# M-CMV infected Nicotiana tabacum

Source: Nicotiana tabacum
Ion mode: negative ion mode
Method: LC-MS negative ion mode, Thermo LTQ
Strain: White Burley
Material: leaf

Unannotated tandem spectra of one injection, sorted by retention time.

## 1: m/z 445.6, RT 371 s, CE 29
428.4  49
427.3  149
416.5  117
415.4  394
332.4  49
331.3  183
314.4  206
313.4  1000
295.3  50
191.0  125

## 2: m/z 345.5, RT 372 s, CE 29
332.4  73
331.3  277
314.3  186
313.4  1000

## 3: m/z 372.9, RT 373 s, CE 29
373.3  48
360.5  35
359.5  250
356.5  42
355.3  100
354.1  53
342.4  95
341.4  1000
331.3  45

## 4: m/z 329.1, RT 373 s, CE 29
329.3  51
312.4  188
311.3  1000
310.3  147
297.3  47
293.1  80
285.2  53
284.0  36
255.2  155
247.3  31

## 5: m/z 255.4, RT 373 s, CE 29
255.2  1000
238.2  21
237.2  118

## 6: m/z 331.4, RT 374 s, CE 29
331.3  261
314.2  227
313.2  1000

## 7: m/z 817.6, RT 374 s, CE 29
562.3  130
561.3  596
559.5  79
538.5  298
537.4  1000

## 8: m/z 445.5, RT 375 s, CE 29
428.5  50
427.3  148
416.4  130
415.4  372
332.4  35
331.4  178
314.2  219
313.3  1000
295.3  54
191.0  126

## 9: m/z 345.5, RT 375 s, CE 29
332.3  72
331.4  298
314.3  232
313.4  1000

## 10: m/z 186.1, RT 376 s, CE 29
168.0  537
166.9  1000
165.8  515
148.0  413
146.9  482
124.9  205
123.9  443
92.8  202
91.8  293
90.8  186

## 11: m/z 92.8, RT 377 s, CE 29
92.7  1000
60.9  7
58.9  1

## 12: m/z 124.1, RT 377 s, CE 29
123.9  1000
104.9  99
103.9  55
96.8  112
90.7  172
80.8  91
79.7  395
78.2  42
61.8  615
59.8  63

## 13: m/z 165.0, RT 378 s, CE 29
164.8  302
148.7  543
146.9  478
137.0  751
136.0  263
133.0  348
121.0  1000
120.3  285
92.8  260
73.9  255

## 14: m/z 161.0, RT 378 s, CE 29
161.0  196
132.8  388
130.7  495
116.8  1000
114.9  131
112.9  213
100.9  188
96.9  153
88.8  151
72.8  214

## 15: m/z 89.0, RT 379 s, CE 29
88.7  1000
74.9  2
70.9  1

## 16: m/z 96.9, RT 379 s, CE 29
96.7  1000
52.7  29

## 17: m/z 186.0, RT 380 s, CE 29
168.0  394
166.9  1000
165.9  342
148.1  347
146.9  487
140.9  205
125.0  191
123.9  350
92.8  226
91.8  248

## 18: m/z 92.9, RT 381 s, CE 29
92.9  1000
91.9  113

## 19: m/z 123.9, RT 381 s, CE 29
123.9  749
105.9  53
105.0  288
103.9  71
92.7  48
91.7  83
90.8  89
79.7  1000
61.8  890
59.9  79

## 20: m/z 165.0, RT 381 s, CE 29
165.0  360
148.9  478
146.9  600
136.8  1000
135.8  332
132.8  476
120.9  587
101.9  320
100.9  319
92.8  302

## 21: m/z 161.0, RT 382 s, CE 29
160.9  262
132.8  748
130.8  681
116.9  1000
116.3  330
112.9  373
100.8  344
96.9  182
88.8  308
72.8  228

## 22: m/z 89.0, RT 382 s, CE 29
88.7  1000
73.9  1

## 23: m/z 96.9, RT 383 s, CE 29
96.7  1000
52.7  27

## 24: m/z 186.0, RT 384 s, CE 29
168.0  419
166.8  1000
165.9  523
148.0  286
146.9  384
141.0  302
124.9  297
123.8  333
115.8  280
91.9  283

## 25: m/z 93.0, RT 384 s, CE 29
92.8  1000
89.9  1
74.9  2
73.9  2
72.0  1

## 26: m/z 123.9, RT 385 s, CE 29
123.7  449
104.9  247
103.7  95
92.8  57
91.9  68
90.7  51
79.8  656
79.1  239
61.6  1000
59.7  48

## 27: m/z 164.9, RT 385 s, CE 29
165.0  305
148.9  427
146.7  371
136.9  1000
135.8  376
132.8  378
120.9  441
101.8  529
74.9  345
73.8  341

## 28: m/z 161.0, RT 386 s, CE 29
161.0  281
142.8  170
132.9  490
130.9  614
116.7  1000
112.9  247
100.9  348
96.8  158
88.9  177
72.9  237

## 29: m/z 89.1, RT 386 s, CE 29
88.8  1000
74.9  3

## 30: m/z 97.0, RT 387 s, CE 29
96.6  1000
52.7  28

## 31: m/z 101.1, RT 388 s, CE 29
100.8  1000
98.9  1
82.9  6
81.9  10

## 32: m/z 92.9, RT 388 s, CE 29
92.8  1000
73.9  7
72.8  12

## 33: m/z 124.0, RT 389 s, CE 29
123.8  308
105.8  42
104.9  307
103.8  97
91.8  72
90.9  38
79.6  802
61.7  1000

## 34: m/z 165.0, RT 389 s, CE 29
164.9  200
148.9  516
146.9  323
136.8  872
135.6  206
133.0  317
120.9  358
101.8  1000
92.8  208
73.6  211

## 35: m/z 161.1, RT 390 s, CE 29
160.9  224
142.9  146
132.9  338
130.8  519
116.7  1000
112.9  168
100.9  666
96.7  88
88.7  115
72.8  193

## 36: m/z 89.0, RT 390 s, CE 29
88.8  1000
87.9  124

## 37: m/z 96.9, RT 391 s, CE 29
96.7  1000
52.7  23

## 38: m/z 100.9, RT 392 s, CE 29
100.7  1000
82.9  3
81.9  13
72.9  7

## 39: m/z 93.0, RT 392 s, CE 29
92.8  1000
72.9  9
62.0  1
60.9  3

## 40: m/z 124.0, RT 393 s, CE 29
123.8  430
105.9  51
105.0  213
103.8  102
92.8  56
91.8  65
79.8  575
79.2  331
61.8  1000
60.0  36

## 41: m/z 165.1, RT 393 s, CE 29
164.8  183
148.8  525
146.9  276
137.0  795
135.9  225
120.9  346
102.9  182
101.7  1000
74.9  193
73.7  231

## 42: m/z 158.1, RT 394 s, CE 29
158.0  1000
139.8  6
138.9  17
131.0  5
128.9  9
113.9  11
112.7  22
111.6  10
96.8  11

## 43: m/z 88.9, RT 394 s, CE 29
88.7  1000
87.8  98

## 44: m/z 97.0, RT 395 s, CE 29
96.7  1000
52.7  31

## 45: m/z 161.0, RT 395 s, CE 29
161.0  233
143.0  228
132.7  559
130.7  623
116.9  1000
112.8  172
100.8  839
97.0  173
88.8  152
72.8  187

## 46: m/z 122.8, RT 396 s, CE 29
123.0  1000
104.9  61
103.9  68
102.9  22
94.0  26
92.1  19
77.8  72
61.9  19
59.7  48

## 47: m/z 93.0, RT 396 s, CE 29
92.8  1000
91.8  106

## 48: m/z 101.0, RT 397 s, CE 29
100.7  1000
81.8  14

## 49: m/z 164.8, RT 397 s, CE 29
164.8  358
148.8  707
147.0  319
136.9  909
136.0  292
133.0  210
120.8  593
101.8  1000
74.8  229
73.8  244

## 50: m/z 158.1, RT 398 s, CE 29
158.0  1000
139.0  11
113.9  6
112.9  20
96.9  7

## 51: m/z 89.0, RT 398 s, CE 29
88.8  1000
75.9  1

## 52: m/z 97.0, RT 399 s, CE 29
96.7  1000
52.7  23

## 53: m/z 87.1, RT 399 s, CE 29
86.8  1000
86.1  119

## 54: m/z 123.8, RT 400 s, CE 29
123.8  317
104.8  146
103.6  80
79.6  810
61.6  1000

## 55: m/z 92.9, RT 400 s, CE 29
92.8  1000
60.8  15

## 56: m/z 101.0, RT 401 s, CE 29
100.7  1000
81.8  11
70.9  1

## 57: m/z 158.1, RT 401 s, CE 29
158.0  1000
140.0  5
139.0  14
112.9  13

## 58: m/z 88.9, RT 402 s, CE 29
88.8  1000
75.0  5

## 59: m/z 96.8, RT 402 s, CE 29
96.7  1000
52.7  23

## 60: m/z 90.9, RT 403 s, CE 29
90.8  1000
89.8  237

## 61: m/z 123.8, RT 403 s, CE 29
123.8  320
105.8  34
104.8  157
103.9  40
79.5  766
61.7  1000

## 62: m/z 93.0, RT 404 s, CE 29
92.8  1000
59.9  3

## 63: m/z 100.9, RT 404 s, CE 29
100.7  1000
82.9  2
81.9  21

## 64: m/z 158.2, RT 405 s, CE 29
158.0  1000
138.8  10
129.0  8
113.9  6
112.8  18

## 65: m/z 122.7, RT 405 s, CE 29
122.8  1000
105.7  40
104.8  67
93.8  50
88.9  10
77.8  83

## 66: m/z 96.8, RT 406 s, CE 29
96.7  1000
52.7  25

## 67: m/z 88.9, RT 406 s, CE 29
88.7  1000
58.9  1

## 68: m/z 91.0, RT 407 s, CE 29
90.8  1000
88.9  16
73.1  1

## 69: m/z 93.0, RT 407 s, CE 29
92.7  1000
62.0  1
60.9  14
58.9  1

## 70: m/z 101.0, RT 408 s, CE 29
100.8  1000
82.9  7
58.9  1
56.9  3

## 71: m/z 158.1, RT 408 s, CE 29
158.1  1000
140.9  6
128.9  9
115.9  6
114.9  7
112.9  22
111.0  6

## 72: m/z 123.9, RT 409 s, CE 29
123.9  260
104.9  116
103.9  43
91.8  34
79.6  778
61.7  1000

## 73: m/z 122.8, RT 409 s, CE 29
122.8  1000
104.8  119
103.8  82
77.8  75

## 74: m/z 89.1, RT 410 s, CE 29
88.8  1000
75.9  1

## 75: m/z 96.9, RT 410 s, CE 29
96.8  1000
52.7  28

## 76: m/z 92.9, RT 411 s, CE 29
92.8  1000
73.8  11
72.9  6

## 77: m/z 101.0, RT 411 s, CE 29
100.8  1000
81.7  18
72.8  11

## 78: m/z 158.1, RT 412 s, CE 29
158.0  1000
138.8  14
112.9  22

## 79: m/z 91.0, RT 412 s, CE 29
90.8  1000
88.9  7
76.9  1
71.9  1

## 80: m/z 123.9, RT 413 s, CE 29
123.9  251
104.9  85
91.8  42
79.9  485
79.2  362
61.7  1000

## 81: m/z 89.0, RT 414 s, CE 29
88.8  1000
74.9  1
71.0  1

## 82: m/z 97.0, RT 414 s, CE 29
96.8  1000
52.8  35

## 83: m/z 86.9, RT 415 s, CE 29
86.8  1000
85.9  139

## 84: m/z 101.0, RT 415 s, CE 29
100.9  1000
81.8  16
72.8  10

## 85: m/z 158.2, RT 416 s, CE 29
158.0  1000
140.0  7
139.0  16
112.8  20

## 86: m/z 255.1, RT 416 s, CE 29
255.2  1000
247.5  32
242.0  64
241.2  201
238.0  76
237.1  208
232.0  81
229.3  29
227.0  57
215.1  68

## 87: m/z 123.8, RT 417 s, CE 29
123.8  272
104.8  84
79.5  769
61.7  1000

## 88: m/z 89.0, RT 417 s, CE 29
88.8  1000
75.0  1
70.9  1

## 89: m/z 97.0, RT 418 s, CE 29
96.6  1000
52.8  31

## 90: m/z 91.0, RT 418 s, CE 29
90.8  1000
89.0  19

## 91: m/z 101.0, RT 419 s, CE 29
100.8  1000
81.7  15
72.8  12

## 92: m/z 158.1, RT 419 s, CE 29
158.1  1000
138.7  14
113.0  17
112.0  5
96.8  12

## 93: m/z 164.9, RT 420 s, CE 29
165.0  202
149.0  426
146.9  219
136.9  823
135.8  229
120.8  488
101.8  1000
101.1  218
74.8  210
73.7  196

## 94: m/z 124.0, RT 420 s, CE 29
123.8  308
104.9  106
103.8  51
79.6  774
61.7  1000

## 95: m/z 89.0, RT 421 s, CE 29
88.7  1000

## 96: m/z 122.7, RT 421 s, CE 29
122.8  1000
105.9  29
105.0  53
104.1  24
103.4  27
95.0  22
92.0  11
77.7  66
59.8  40
58.8  40

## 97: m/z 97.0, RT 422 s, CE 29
96.7  1000
52.7  27

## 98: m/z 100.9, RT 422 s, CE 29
100.8  1000
81.6  13
74.0  1
72.8  11

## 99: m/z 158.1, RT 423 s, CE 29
158.0  1000
141.0  6
138.9  25
112.9  22
96.9  6

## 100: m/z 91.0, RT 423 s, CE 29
90.8  1000
89.2  34
